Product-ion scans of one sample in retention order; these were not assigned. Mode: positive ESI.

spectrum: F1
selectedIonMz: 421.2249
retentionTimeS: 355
m_z: [83.055, 184.900, 192.091, 197.031, 248.764, 336.214, 370.361, 395.456, 397.175, 413.902, 419.071, 419.184, 419.272, 421.226]
rel_int: [9, 7, 8, 9, 9, 15, 9, 9, 7, 7, 7, 18, 13, 100]

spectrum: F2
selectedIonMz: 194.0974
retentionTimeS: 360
m_z: [84.929, 97.941, 98.961, 110.991, 124.095, 133.950, 135.019, 136.026, 151.957, 156.935, 189.926, 191.059, 191.932, 194.100]
rel_int: [7, 13, 9, 11, 7, 13, 20, 7, 7, 11, 14, 12, 8, 100]

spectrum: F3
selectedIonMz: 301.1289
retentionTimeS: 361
m_z: [99.053, 119.062, 129.025, 164.014, 205.919, 220.917, 228.089, 232.978, 252.927, 255.912, 280.922, 291.130, 299.145, 301.132]
rel_int: [8, 11, 8, 9, 12, 9, 10, 9, 9, 10, 8, 11, 8, 100]

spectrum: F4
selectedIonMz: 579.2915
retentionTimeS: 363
m_z: [153.001, 210.000, 301.129, 302.133, 340.821, 359.135, 396.855, 399.186, 401.116, 471.011, 471.275, 499.763, 511.190, 568.116]
rel_int: [8, 10, 100, 24, 8, 8, 8, 8, 10, 9, 9, 9, 9, 8]

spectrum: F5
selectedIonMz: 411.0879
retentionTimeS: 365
m_z: [95.064, 123.059, 140.956, 153.065, 177.011, 239.118, 276.151, 301.130, 329.880, 358.967, 377.230, 409.175, 409.212, 411.087]
rel_int: [5, 4, 4, 4, 4, 4, 4, 6, 4, 4, 4, 4, 4, 100]

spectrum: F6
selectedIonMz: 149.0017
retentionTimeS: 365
m_z: [93.042, 99.924, 121.000, 131.982, 140.924, 149.001]
rel_int: [8, 10, 13, 8, 7, 100]

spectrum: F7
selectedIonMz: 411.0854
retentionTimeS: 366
m_z: [95.020, 123.019, 216.091, 318.830, 338.900, 339.985, 354.102, 357.125, 370.872, 373.021, 381.897, 392.929, 409.223, 411.089]
rel_int: [5, 4, 4, 4, 4, 4, 5, 4, 9, 5, 4, 5, 5, 100]

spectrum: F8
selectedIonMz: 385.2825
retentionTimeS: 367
m_z: [86.075, 93.011, 133.025, 236.904, 263.987, 265.078, 295.131, 300.988, 307.053, 318.059, 330.812, 347.161, 383.243, 385.282]
rel_int: [12, 17, 11, 15, 12, 11, 12, 11, 12, 11, 14, 13, 20, 100]

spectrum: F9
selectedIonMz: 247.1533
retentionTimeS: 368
m_z: [80.918, 117.974, 124.062, 125.063, 145.089, 155.081, 170.936, 185.098, 194.114, 203.117, 206.125, 212.127, 221.132, 247.152]
rel_int: [4, 4, 100, 14, 5, 4, 5, 8, 5, 9, 9, 8, 5, 20]

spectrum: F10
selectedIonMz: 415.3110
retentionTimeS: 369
m_z: [116.041, 117.048, 195.070, 223.057, 227.186, 246.771, 260.106, 295.074, 325.018, 338.914, 352.914, 413.164, 413.292, 415.315]
rel_int: [11, 13, 12, 20, 34, 11, 14, 11, 14, 13, 11, 12, 28, 100]

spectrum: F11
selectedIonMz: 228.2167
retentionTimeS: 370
m_z: [86.948, 87.013, 88.046, 123.054, 145.906, 147.975, 165.144, 172.959, 179.979, 195.042, 206.904, 211.042, 215.075, 228.217]
rel_int: [6, 11, 7, 6, 6, 8, 8, 7, 8, 9, 9, 10, 7, 100]

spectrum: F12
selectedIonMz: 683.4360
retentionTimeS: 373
m_z: [141.067, 197.099, 256.986, 350.199, 476.854, 572.886, 616.709, 618.410, 634.014, 636.126, 638.961, 641.012, 663.051, 683.436]
rel_int: [8, 9, 8, 10, 8, 8, 9, 7, 9, 8, 8, 12, 9, 100]

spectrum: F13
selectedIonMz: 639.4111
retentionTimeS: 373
m_z: [80.920, 118.967, 125.033, 130.973, 161.106, 180.090, 236.906, 388.791, 449.780, 505.426, 520.265, 574.994, 593.023, 639.410]
rel_int: [7, 4, 4, 4, 5, 5, 4, 5, 5, 4, 4, 5, 5, 100]

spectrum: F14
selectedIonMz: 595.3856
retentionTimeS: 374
m_z: [97.962, 145.034, 260.170, 281.060, 339.979, 367.149, 369.169, 371.869, 381.984, 467.200, 474.956, 509.272, 575.513, 595.387]
rel_int: [13, 13, 13, 14, 18, 14, 13, 15, 12, 13, 16, 23, 17, 100]

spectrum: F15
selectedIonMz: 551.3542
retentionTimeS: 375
m_z: [85.072, 89.033, 218.905, 259.112, 288.148, 308.943, 315.783, 345.978, 360.037, 394.884, 410.788, 527.312, 532.286, 551.353]
rel_int: [8, 8, 6, 6, 7, 9, 11, 7, 7, 6, 7, 7, 8, 100]

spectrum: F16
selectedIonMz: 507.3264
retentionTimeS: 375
m_z: [80.919, 141.046, 166.072, 241.066, 309.162, 312.103, 356.807, 378.835, 389.774, 393.204, 400.650, 419.790, 428.798, 507.330]
rel_int: [12, 12, 14, 15, 13, 14, 12, 12, 19, 15, 12, 12, 12, 100]

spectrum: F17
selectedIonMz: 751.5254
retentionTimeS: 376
m_z: [90.947, 209.063, 220.929, 369.264, 467.016, 507.276, 574.989, 618.695, 631.587, 647.736, 685.654, 707.952, 709.507, 751.522]
rel_int: [10, 12, 11, 10, 10, 10, 15, 10, 12, 9, 11, 12, 20, 100]

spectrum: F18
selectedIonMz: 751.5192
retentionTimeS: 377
m_z: [129.027, 205.032, 321.104, 351.072, 414.856, 441.265, 450.930, 468.751, 528.761, 558.721, 563.278, 646.908, 710.032, 751.517]
rel_int: [10, 7, 7, 8, 9, 10, 8, 8, 8, 7, 10, 7, 7, 100]

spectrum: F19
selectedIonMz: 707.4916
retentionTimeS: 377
m_z: [83.030, 158.980, 261.920, 278.986, 291.902, 316.737, 346.239, 435.209, 482.080, 504.910, 580.987, 644.017, 656.981, 707.494]
rel_int: [5, 6, 4, 5, 5, 4, 4, 4, 4, 5, 4, 9, 7, 100]

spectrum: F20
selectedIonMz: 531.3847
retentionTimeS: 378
m_z: [113.034, 123.055, 171.063, 178.058, 183.198, 216.844, 245.030, 298.999, 299.188, 325.970, 414.200, 485.103, 486.493, 531.389]
rel_int: [12, 11, 11, 12, 14, 15, 11, 14, 11, 14, 12, 14, 11, 100]

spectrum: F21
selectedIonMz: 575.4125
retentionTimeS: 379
m_z: [218.853, 264.903, 268.864, 288.123, 293.003, 300.714, 303.016, 349.214, 372.807, 382.853, 428.087, 561.913, 573.388, 575.416]
rel_int: [5, 5, 5, 5, 4, 5, 6, 4, 4, 5, 4, 7, 12, 100]

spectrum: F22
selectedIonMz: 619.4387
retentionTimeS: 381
m_z: [186.945, 227.911, 245.921, 267.928, 287.936, 289.929, 331.943, 393.961, 455.989, 475.985, 477.983, 540.005, 558.016, 619.439]
rel_int: [11, 19, 10, 15, 14, 20, 13, 18, 10, 15, 18, 42, 11, 100]

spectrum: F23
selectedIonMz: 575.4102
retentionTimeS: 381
m_z: [168.915, 187.117, 188.016, 254.133, 256.903, 264.011, 283.017, 303.043, 386.890, 406.865, 459.326, 530.338, 545.646, 575.410]
rel_int: [2, 4, 3, 3, 3, 3, 2, 3, 3, 3, 2, 2, 2, 100]

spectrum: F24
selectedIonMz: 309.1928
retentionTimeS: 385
m_z: [107.055, 111.014, 152.120, 155.067, 167.086, 175.005, 193.061, 194.826, 277.015, 284.170, 290.192, 303.138, 307.107, 309.193]
rel_int: [2, 4, 2, 2, 2, 2, 3, 2, 3, 3, 2, 2, 2, 100]

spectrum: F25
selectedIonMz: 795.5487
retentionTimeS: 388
m_z: [127.124, 169.028, 305.189, 337.146, 380.148, 392.795, 493.791, 629.401, 706.977, 714.909, 723.471, 724.968, 779.033, 795.550]
rel_int: [2, 2, 2, 2, 2, 2, 2, 2, 2, 2, 2, 2, 2, 100]

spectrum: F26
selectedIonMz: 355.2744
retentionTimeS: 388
m_z: [90.993, 129.029, 135.001, 151.126, 196.051, 209.137, 275.872, 296.046, 316.858, 325.166, 331.290, 332.285, 337.023, 355.274]
rel_int: [5, 4, 5, 4, 4, 4, 4, 5, 6, 5, 12, 7, 4, 100]

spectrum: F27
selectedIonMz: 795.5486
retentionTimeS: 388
m_z: [292.108, 309.947, 319.128, 329.843, 336.995, 385.220, 391.195, 454.693, 531.031, 625.742, 698.996, 752.962, 774.572, 795.550]
rel_int: [1, 2, 2, 2, 1, 2, 1, 2, 1, 2, 1, 1, 2, 100]

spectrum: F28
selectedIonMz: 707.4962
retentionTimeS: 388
m_z: [99.959, 174.867, 182.016, 183.084, 200.938, 267.003, 278.882, 343.201, 402.876, 491.143, 668.034, 677.025, 678.963, 707.495]
rel_int: [2, 1, 1, 2, 1, 1, 1, 1, 1, 2, 1, 1, 1, 100]

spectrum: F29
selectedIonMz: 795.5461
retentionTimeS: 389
m_z: [138.986, 170.985, 249.216, 385.905, 403.097, 455.119, 509.269, 515.053, 585.070, 595.838, 731.950, 744.951, 793.475, 795.550]
rel_int: [2, 2, 3, 2, 2, 2, 3, 2, 2, 2, 2, 2, 2, 100]

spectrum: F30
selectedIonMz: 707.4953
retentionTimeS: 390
m_z: [89.030, 164.127, 215.918, 216.853, 302.828, 321.132, 350.339, 521.248, 610.623, 636.067, 644.012, 667.075, 704.823, 707.494]
rel_int: [1, 1, 1, 1, 1, 1, 1, 1, 1, 1, 1, 1, 1, 100]

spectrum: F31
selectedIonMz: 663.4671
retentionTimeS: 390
m_z: [128.929, 234.108, 308.989, 386.796, 415.329, 417.029, 517.283, 571.771, 571.945, 579.938, 625.121, 660.497, 660.697, 663.466]
rel_int: [1, 1, 1, 1, 1, 1, 1, 1, 1, 1, 1, 1, 1, 100]

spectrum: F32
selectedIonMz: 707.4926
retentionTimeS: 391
m_z: [161.080, 251.072, 360.795, 365.155, 382.755, 444.216, 519.831, 549.136, 605.733, 612.940, 622.500, 644.027, 704.343, 707.495]
rel_int: [1, 1, 1, 1, 1, 1, 1, 2, 1, 1, 2, 2, 2, 100]

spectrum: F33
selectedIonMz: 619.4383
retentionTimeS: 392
m_z: [212.898, 227.911, 229.905, 245.925, 269.927, 289.933, 311.937, 331.940, 393.962, 475.990, 477.988, 540.004, 558.016, 619.439]
rel_int: [5, 8, 8, 5, 5, 5, 5, 8, 9, 7, 6, 27, 8, 100]

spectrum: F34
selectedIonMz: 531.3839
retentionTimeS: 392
m_z: [181.032, 191.020, 235.862, 329.986, 350.773, 350.869, 353.288, 434.097, 455.717, 468.955, 480.115, 497.812, 529.323, 531.385]
rel_int: [1, 1, 1, 1, 1, 1, 1, 1, 2, 1, 1, 1, 1, 100]

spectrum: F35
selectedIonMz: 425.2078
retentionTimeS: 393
m_z: [179.085, 189.095, 190.828, 195.056, 199.074, 237.022, 281.120, 298.964, 324.312, 336.835, 355.207, 382.896, 423.190, 425.211]
rel_int: [6, 7, 7, 6, 6, 6, 8, 6, 11, 6, 11, 6, 11, 100]

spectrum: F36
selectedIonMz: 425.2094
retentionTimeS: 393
m_z: [143.052, 164.970, 185.060, 207.038, 221.125, 237.094, 324.318, 364.247, 365.181, 383.976, 405.232, 416.000, 423.189, 425.211]
rel_int: [7, 7, 6, 5, 5, 5, 6, 5, 25, 7, 5, 7, 6, 100]

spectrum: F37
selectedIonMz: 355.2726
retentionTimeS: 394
m_z: [80.917, 85.017, 99.035, 129.047, 131.065, 161.075, 214.944, 237.058, 266.148, 312.898, 319.925, 331.294, 353.160, 355.274]
rel_int: [3, 3, 4, 2, 2, 2, 2, 2, 2, 2, 2, 10, 2, 100]

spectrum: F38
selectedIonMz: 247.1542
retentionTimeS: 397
m_z: [119.060, 124.062, 125.035, 125.057, 125.075, 140.969, 148.064, 165.091, 171.102, 192.003, 197.048, 206.124, 212.124, 221.129]
rel_int: [4, 100, 6, 6, 13, 5, 17, 8, 5, 5, 4, 5, 14, 5]

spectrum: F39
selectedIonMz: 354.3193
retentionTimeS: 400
m_z: [113.052, 117.046, 223.013, 240.277, 250.125, 264.966, 295.272, 313.292, 314.287, 328.870, 331.294, 333.304, 352.166, 352.355]
rel_int: [41, 29, 25, 21, 23, 27, 37, 66, 32, 31, 100, 22, 32, 40]

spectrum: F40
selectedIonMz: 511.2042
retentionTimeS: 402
m_z: [158.946, 207.088, 252.876, 281.072, 309.058, 339.143, 353.181, 427.867, 451.222, 454.832, 468.462, 490.848, 509.393, 511.208]
rel_int: [9, 11, 11, 9, 9, 10, 11, 10, 11, 10, 9, 9, 11, 100]

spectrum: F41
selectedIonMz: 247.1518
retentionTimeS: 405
m_z: [124.063, 125.059, 128.931, 151.958, 153.057, 164.938, 165.066, 165.095, 179.016, 185.056, 202.139, 203.120, 206.122, 247.155]
rel_int: [100, 3, 4, 3, 4, 3, 3, 6, 3, 5, 3, 7, 10, 17]

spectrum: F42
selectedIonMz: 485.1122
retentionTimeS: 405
m_z: [87.011, 109.073, 111.090, 136.908, 181.064, 211.135, 253.141, 307.249, 370.029, 445.288, 467.203, 469.333, 483.253, 485.105]
rel_int: [55, 48, 53, 53, 49, 55, 55, 52, 43, 46, 48, 78, 83, 100]

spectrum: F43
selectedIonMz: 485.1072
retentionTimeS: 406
m_z: [123.027, 158.964, 209.058, 253.147, 267.070, 385.229, 393.100, 397.975, 417.763, 427.192, 437.777, 462.091, 483.280, 485.110]
rel_int: [23, 15, 13, 15, 13, 14, 15, 15, 13, 17, 15, 15, 14, 100]

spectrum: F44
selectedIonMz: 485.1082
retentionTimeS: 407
m_z: [171.017, 224.906, 235.124, 237.093, 289.020, 306.915, 367.245, 398.147, 407.829, 419.339, 434.078, 446.194, 472.011, 485.109]
rel_int: [2, 2, 2, 2, 2, 2, 1, 2, 2, 2, 2, 2, 2, 100]

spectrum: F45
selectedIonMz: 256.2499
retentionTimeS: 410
m_z: [80.916, 123.058, 126.011, 138.882, 146.100, 152.037, 158.134, 194.845, 216.916, 217.082, 222.039, 236.921, 237.200, 256.249]
rel_int: [8, 7, 8, 10, 10, 10, 7, 9, 9, 8, 12, 9, 9, 100]

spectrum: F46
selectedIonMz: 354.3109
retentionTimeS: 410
m_z: [74.997, 99.032, 113.051, 117.046, 161.076, 181.060, 184.923, 193.073, 222.958, 235.073, 247.095, 292.009, 313.283, 331.294]
rel_int: [41, 31, 31, 37, 34, 32, 38, 46, 32, 34, 35, 37, 50, 100]

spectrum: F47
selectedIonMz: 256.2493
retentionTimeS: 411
m_z: [80.918, 102.029, 124.091, 137.071, 140.012, 161.109, 180.104, 190.120, 199.014, 211.147, 214.160, 223.033, 254.140, 256.250]
rel_int: [25, 9, 11, 7, 10, 10, 9, 15, 6, 7, 9, 7, 13, 100]

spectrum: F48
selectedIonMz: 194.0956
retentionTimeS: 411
m_z: [89.029, 93.042, 107.065, 134.942, 135.022, 142.980, 151.037, 152.930, 153.003, 163.023, 169.927, 170.934, 176.972, 182.964]
rel_int: [32, 40, 32, 29, 100, 41, 36, 56, 32, 36, 21, 29, 27, 36]

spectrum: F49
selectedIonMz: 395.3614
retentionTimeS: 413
m_z: [81.043, 109.075, 111.090, 125.107, 133.080, 145.078, 147.096, 153.144, 159.097, 227.161, 242.182, 255.195, 271.124, 395.363]
rel_int: [8, 6, 8, 6, 14, 20, 7, 7, 24, 5, 6, 12, 5, 100]

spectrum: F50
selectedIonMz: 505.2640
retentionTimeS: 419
m_z: [102.035, 124.089, 136.028, 138.027, 159.048, 176.941, 198.877, 241.091, 325.136, 382.996, 411.225, 446.927, 503.254, 505.270]
rel_int: [13, 23, 88, 23, 11, 13, 15, 12, 11, 12, 10, 15, 10, 100]

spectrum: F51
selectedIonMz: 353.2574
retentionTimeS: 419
m_z: [90.946, 97.073, 119.028, 158.941, 292.149, 293.131, 313.283, 320.099, 331.293, 332.299, 349.310, 351.173, 351.214, 353.259]
rel_int: [10, 11, 11, 13, 11, 14, 24, 12, 77, 16, 12, 11, 14, 100]

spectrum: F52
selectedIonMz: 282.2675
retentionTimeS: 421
m_z: [100.048, 107.059, 111.055, 111.088, 115.047, 125.075, 151.014, 196.972, 198.171, 207.123, 209.066, 247.238, 267.187, 282.271]
rel_int: [10, 9, 10, 10, 9, 9, 9, 14, 17, 10, 9, 16, 11, 100]

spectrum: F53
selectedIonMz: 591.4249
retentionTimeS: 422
m_z: [119.057, 136.028, 160.826, 236.994, 260.061, 315.178, 359.967, 398.912, 410.339, 411.356, 412.357, 429.379, 589.432, 591.425]
rel_int: [9, 11, 27, 12, 12, 10, 11, 10, 11, 100, 36, 16, 19, 18]

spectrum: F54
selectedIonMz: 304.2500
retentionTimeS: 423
m_z: [80.919, 106.060, 109.075, 111.054, 112.964, 130.982, 207.986, 220.845, 243.007, 302.284, 304.252]
rel_int: [18, 5, 8, 8, 6, 8, 8, 5, 10, 5, 100]

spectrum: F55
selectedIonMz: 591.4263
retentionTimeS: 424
m_z: [107.057, 108.026, 132.960, 179.053, 193.065, 220.086, 351.120, 411.356, 412.363, 473.269, 534.952, 582.330, 589.040, 589.417]
rel_int: [8, 14, 9, 8, 8, 7, 7, 100, 41, 8, 8, 7, 9, 24]

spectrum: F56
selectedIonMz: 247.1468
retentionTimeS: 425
m_z: [107.031, 109.002, 124.062, 125.065, 148.062, 165.099, 176.102, 180.048, 189.094, 203.127, 206.125, 212.135, 229.113, 247.149]
rel_int: [5, 4, 100, 6, 5, 3, 4, 3, 6, 9, 7, 5, 3, 13]

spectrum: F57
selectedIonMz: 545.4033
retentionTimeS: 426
m_z: [115.051, 152.058, 164.895, 172.015, 199.014, 218.959, 281.124, 382.012, 394.787, 459.315, 486.893, 526.011, 535.088, 545.401]
rel_int: [11, 7, 7, 7, 7, 8, 7, 6, 9, 12, 7, 9, 8, 100]

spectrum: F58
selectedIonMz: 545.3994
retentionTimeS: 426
m_z: [83.054, 138.050, 140.925, 200.079, 217.174, 257.127, 356.157, 368.174, 432.201, 459.909, 478.701, 483.012, 488.935, 545.398]
rel_int: [11, 10, 10, 9, 10, 9, 11, 11, 11, 12, 11, 10, 10, 100]

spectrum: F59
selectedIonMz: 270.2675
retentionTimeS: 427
m_z: [97.074, 109.075, 116.081, 136.965, 140.040, 143.980, 151.089, 192.940, 200.089, 214.121, 240.930, 241.931, 251.153, 270.269]
rel_int: [5, 4, 4, 3, 5, 4, 3, 3, 5, 5, 6, 3, 4, 100]

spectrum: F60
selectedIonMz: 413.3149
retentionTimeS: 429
m_z: [81.996, 119.059, 121.045, 129.051, 167.048, 172.094, 194.038, 207.942, 219.081, 253.054, 297.261, 342.888, 411.233, 413.318]
rel_int: [9, 9, 12, 10, 9, 11, 9, 11, 10, 10, 12, 12, 10, 100]

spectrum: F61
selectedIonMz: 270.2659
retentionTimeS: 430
m_z: [88.045, 99.052, 148.990, 152.095, 163.129, 189.096, 193.109, 201.147, 205.101, 228.938, 249.081, 251.222, 253.205, 270.268]
rel_int: [7, 3, 3, 3, 3, 3, 2, 3, 3, 3, 3, 3, 3, 100]

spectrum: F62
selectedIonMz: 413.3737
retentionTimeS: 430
m_z: [91.026, 100.923, 123.091, 169.066, 205.096, 250.132, 271.159, 279.079, 282.855, 344.770, 357.144, 359.202, 371.155, 395.365]
rel_int: [75, 47, 53, 100, 64, 47, 85, 47, 47, 56, 85, 56, 93, 71]

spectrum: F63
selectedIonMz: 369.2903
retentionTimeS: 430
m_z: [113.032, 123.091, 137.977, 138.033, 142.918, 195.089, 215.158, 257.099, 268.966, 309.198, 311.141, 333.193, 358.090, 369.288]
rel_int: [10, 10, 9, 9, 11, 11, 17, 12, 10, 11, 11, 12, 15, 100]

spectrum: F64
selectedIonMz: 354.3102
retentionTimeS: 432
m_z: [78.989, 88.050, 90.951, 97.072, 99.037, 111.098, 117.050, 127.067, 309.932, 313.280, 330.884, 331.293, 352.342, 354.314]
rel_int: [10, 13, 11, 12, 27, 11, 13, 16, 10, 43, 10, 100, 14, 22]

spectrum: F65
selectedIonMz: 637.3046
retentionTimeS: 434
m_z: [124.070, 162.996, 337.011, 338.024, 393.084, 394.081, 519.061, 525.179, 526.184, 581.239, 582.258, 583.244, 635.330, 637.312]
rel_int: [9, 10, 11, 13, 20, 10, 7, 25, 11, 42, 29, 9, 9, 100]

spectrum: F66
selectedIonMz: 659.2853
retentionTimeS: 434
m_z: [116.894, 117.973, 144.998, 147.099, 171.050, 270.796, 296.943, 379.186, 386.291, 399.019, 419.158, 500.369, 520.825, 659.287]
rel_int: [11, 12, 12, 13, 11, 13, 18, 16, 18, 19, 13, 12, 13, 100]

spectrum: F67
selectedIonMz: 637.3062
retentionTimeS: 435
m_z: [147.094, 174.996, 227.030, 239.034, 337.014, 338.018, 393.079, 469.116, 525.174, 526.178, 581.242, 582.244, 583.251, 637.306]
rel_int: [6, 3, 3, 3, 26, 4, 15, 5, 15, 8, 44, 15, 3, 100]

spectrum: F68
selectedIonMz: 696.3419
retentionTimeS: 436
m_z: [239.031, 249.136, 337.016, 393.082, 525.183, 526.192, 581.235, 582.242, 637.308, 638.314, 645.628, 657.921, 659.289, 660.293]
rel_int: [5, 3, 6, 3, 5, 3, 6, 6, 26, 8, 3, 2, 100, 27]

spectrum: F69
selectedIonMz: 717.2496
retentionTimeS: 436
m_z: [80.917, 121.004, 125.114, 146.991, 197.137, 531.807, 540.295, 555.310, 659.283, 660.289, 660.327, 678.005, 715.293, 717.243]
rel_int: [19, 16, 16, 22, 16, 14, 14, 14, 48, 16, 14, 15, 16, 100]

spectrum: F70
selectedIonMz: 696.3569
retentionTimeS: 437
m_z: [330.041, 337.014, 393.078, 503.069, 552.812, 581.239, 581.277, 595.965, 607.077, 637.306, 659.287, 660.295, 661.329, 693.093]
rel_int: [6, 7, 6, 5, 6, 11, 5, 5, 5, 24, 100, 10, 5, 7]

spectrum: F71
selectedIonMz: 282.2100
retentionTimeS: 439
m_z: [97.069, 99.012, 99.054, 134.075, 140.064, 141.106, 168.091, 198.856, 209.972, 211.115, 225.065, 247.119, 263.153, 282.209]
rel_int: [5, 4, 7, 15, 5, 6, 5, 5, 5, 5, 4, 4, 9, 100]

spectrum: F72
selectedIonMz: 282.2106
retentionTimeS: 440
m_z: [80.920, 99.956, 107.939, 134.073, 172.071, 213.152, 244.967, 247.219, 263.115, 265.173, 282.209]
rel_int: [12, 4, 5, 14, 8, 8, 3, 4, 5, 9, 100]

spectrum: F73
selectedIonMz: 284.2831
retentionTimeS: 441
m_z: [83.056, 95.056, 102.066, 128.046, 130.098, 131.102, 151.056, 196.964, 224.918, 228.910, 232.078, 258.905, 267.196, 284.285]
rel_int: [7, 9, 7, 7, 15, 7, 8, 6, 6, 7, 7, 7, 6, 100]

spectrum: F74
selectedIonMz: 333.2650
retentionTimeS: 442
m_z: [97.035, 154.916, 176.108, 179.156, 261.090, 271.193, 273.103, 273.842, 274.137, 276.886, 281.186, 291.129, 331.203, 333.266]
rel_int: [9, 6, 10, 11, 10, 9, 6, 9, 9, 6, 12, 13, 7, 100]

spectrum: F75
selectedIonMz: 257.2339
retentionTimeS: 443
m_z: [80.919, 81.037, 82.916, 85.072, 89.031, 93.041, 103.049, 125.069, 131.087, 151.093, 167.123, 201.933, 237.014, 257.236]
rel_int: [7, 5, 7, 10, 7, 7, 9, 6, 6, 5, 6, 6, 8, 100]

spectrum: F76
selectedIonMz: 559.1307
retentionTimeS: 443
m_z: [125.070, 140.971, 153.072, 207.080, 217.125, 225.131, 248.114, 301.169, 301.205, 323.257, 361.250, 377.154, 455.993, 559.132]
rel_int: [6, 15, 7, 6, 7, 7, 6, 6, 19, 6, 7, 8, 8, 100]

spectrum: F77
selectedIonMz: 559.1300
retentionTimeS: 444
m_z: [137.821, 180.055, 181.065, 193.102, 226.026, 281.034, 282.038, 283.046, 301.037, 301.201, 302.200, 426.224, 557.283, 559.131]
rel_int: [2, 2, 3, 2, 2, 2, 2, 5, 3, 18, 5, 3, 6, 100]

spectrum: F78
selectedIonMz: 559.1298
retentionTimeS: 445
m_z: [187.075, 282.036, 301.202, 302.197, 313.158, 368.197, 373.089, 374.087, 447.347, 554.500, 557.200, 557.301, 557.377, 559.130]
rel_int: [1, 1, 12, 2, 1, 1, 1, 1, 1, 1, 1, 2, 1, 100]

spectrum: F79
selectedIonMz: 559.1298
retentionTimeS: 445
m_z: [207.010, 210.004, 224.054, 275.066, 282.037, 301.200, 302.204, 373.092, 447.144, 536.632, 543.310, 557.261, 557.317, 559.131]
rel_int: [1, 1, 1, 1, 1, 8, 1, 1, 1, 1, 1, 2, 1, 100]

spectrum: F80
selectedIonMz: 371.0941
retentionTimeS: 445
m_z: [149.022, 211.072, 251.950, 265.016, 268.978, 281.038, 284.996, 299.052, 355.061, 356.064, 357.060, 369.178, 369.261, 371.093]
rel_int: [18, 12, 14, 16, 14, 27, 51, 17, 100, 36, 36, 19, 16, 28]

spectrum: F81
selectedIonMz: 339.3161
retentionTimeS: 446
m_z: [85.072, 97.071, 99.090, 109.076, 115.050, 121.074, 135.091, 153.107, 157.097, 163.123, 209.058, 303.293, 322.310, 337.167]
rel_int: [84, 70, 81, 100, 70, 63, 71, 62, 65, 58, 80, 90, 99, 67]

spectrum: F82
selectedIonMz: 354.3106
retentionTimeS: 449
m_z: [76.973, 82.921, 83.055, 113.055, 121.047, 139.051, 195.160, 313.185, 313.283, 314.279, 315.289, 331.291, 332.297, 354.307]
rel_int: [8, 9, 8, 9, 8, 7, 11, 8, 17, 13, 8, 100, 20, 30]

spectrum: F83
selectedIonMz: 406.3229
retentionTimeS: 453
m_z: [82.913, 115.054, 165.049, 270.017, 273.080, 277.125, 299.269, 321.198, 339.218, 360.314, 362.226, 369.038, 404.312, 406.324]
rel_int: [9, 12, 9, 10, 9, 9, 11, 11, 15, 45, 9, 13, 18, 100]

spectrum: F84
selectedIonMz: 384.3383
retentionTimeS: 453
m_z: [80.919, 84.930, 111.057, 111.090, 142.099, 170.128, 185.117, 197.094, 199.071, 240.221, 263.069, 297.279, 338.333, 339.327]
rel_int: [5, 5, 7, 9, 5, 5, 6, 5, 5, 7, 6, 5, 100, 12]

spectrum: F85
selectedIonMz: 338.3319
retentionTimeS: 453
m_z: [82.917, 85.070, 96.060, 111.089, 113.069, 137.113, 149.106, 178.883, 219.048, 300.861, 303.288, 321.306, 322.306, 338.331]
rel_int: [6, 7, 7, 7, 7, 7, 9, 8, 6, 7, 8, 32, 9, 100]

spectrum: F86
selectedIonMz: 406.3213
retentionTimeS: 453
m_z: [80.993, 111.054, 137.025, 151.133, 189.090, 222.844, 265.097, 294.990, 309.159, 333.800, 360.336, 363.039, 367.793, 406.327]
rel_int: [13, 8, 7, 15, 8, 7, 8, 8, 7, 10, 7, 9, 7, 100]

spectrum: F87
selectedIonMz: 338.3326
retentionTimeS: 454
m_z: [81.038, 85.068, 95.057, 97.037, 97.074, 121.072, 163.130, 170.139, 177.155, 178.160, 219.195, 303.298, 321.304, 338.332]
rel_int: [12, 12, 13, 19, 29, 24, 23, 13, 12, 13, 13, 26, 47, 100]

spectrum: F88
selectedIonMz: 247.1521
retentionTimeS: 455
m_z: [91.022, 124.062, 125.065, 126.060, 148.064, 165.089, 181.088, 185.060, 189.092, 206.129, 247.152]
rel_int: [2, 100, 4, 2, 11, 2, 2, 2, 5, 4, 15]

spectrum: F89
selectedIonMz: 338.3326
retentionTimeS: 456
m_z: [97.042, 97.073, 98.079, 100.050, 111.089, 170.131, 179.093, 197.080, 212.190, 242.922, 268.255, 300.855, 321.307, 338.332]
rel_int: [18, 23, 13, 16, 18, 23, 13, 16, 15, 14, 14, 15, 19, 100]

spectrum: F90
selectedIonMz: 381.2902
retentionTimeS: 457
m_z: [81.040, 93.042, 99.052, 180.996, 183.046, 199.043, 209.063, 225.125, 293.126, 323.208, 338.334, 354.096, 379.164, 381.292]
rel_int: [8, 8, 9, 8, 8, 9, 9, 9, 18, 8, 14, 9, 8, 100]

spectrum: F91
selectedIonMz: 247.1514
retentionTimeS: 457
m_z: [124.062, 125.066, 148.064, 165.093, 168.980, 169.013, 185.111, 203.117, 206.123, 207.128, 216.982, 247.152]
rel_int: [100, 14, 7, 9, 2, 3, 3, 6, 5, 2, 3, 17]

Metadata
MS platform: maXis
Run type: blank
Project: 20200205 FecalKit LCMS Evaluation
Accession: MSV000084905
